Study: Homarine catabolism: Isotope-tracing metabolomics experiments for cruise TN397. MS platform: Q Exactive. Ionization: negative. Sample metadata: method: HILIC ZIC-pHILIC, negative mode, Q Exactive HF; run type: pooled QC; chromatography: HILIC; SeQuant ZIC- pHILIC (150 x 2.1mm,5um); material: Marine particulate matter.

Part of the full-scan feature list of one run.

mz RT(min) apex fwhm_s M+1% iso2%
107.0352 18.79 3.6e5 3 - -
132.0558 18.79 1.5e5 4 - -
105.0448 18.79 1.3e5 6 - -
110.0349 18.79 1.0e5 6 - -
211.9121 18.82 7.2e4 4 - -
61.9695 18.82 5.5e4 13 - -
136.9391 18.82 4.7e4 10 - -
62.9698 18.82 4.2e4 6 - -
212.2356 18.93 4.8e4 24 - -
61.0271 18.97 8.3e4 12 - -
61.0368 18.98 7.8e4 12 - -
91.0290 19.00 3.4e5 7 - -
107.0352 19.00 3.1e5 7 - -
65.0133 19.00 3.0e5 5 - -
132.0558 19.00 1.6e5 7 - -
148.0508 19.00 1.2e5 18 - -
137.0347 19.00 5.6e4 28 - -
121.0397 19.00 4.6e4 8 - -
96.0080 19.00 4.1e4 33 - -
109.0396 19.01 4.3e5 6 - -
92.0242 19.01 1.9e5 6 - -
82.0287 19.01 1.4e5 5 - -
122.0350 19.01 1.3e5 6 - -
125.0347 19.01 6.9e4 13 - -
150.0665 19.01 5.3e4 7 - -
172.0067 19.01 3.7e4 66 - -
61.0012 19.04 3.0e5 8 - -
145.0974 19.04 3.9e4 15 - -
227.0575 19.04 3.8e4 20 - -
71.0127 19.06 4.7e4 28 - -
61.0359 19.09 1.0e5 32 - -
92.0243 19.12 2.1e5 4 - -
132.0558 19.12 1.5e5 5 - -
136.0507 19.12 1.3e5 6 - -
110.0350 19.12 1.1e5 5 - -
103.0390 19.12 4.2e4 39 - -
112.0395 19.12 3.7e4 6 - -
61.0266 19.14 6.0e4 5 - -
211.9121 19.20 4.9e4 21 - -
61.0174 19.22 4.0e5 10 - -
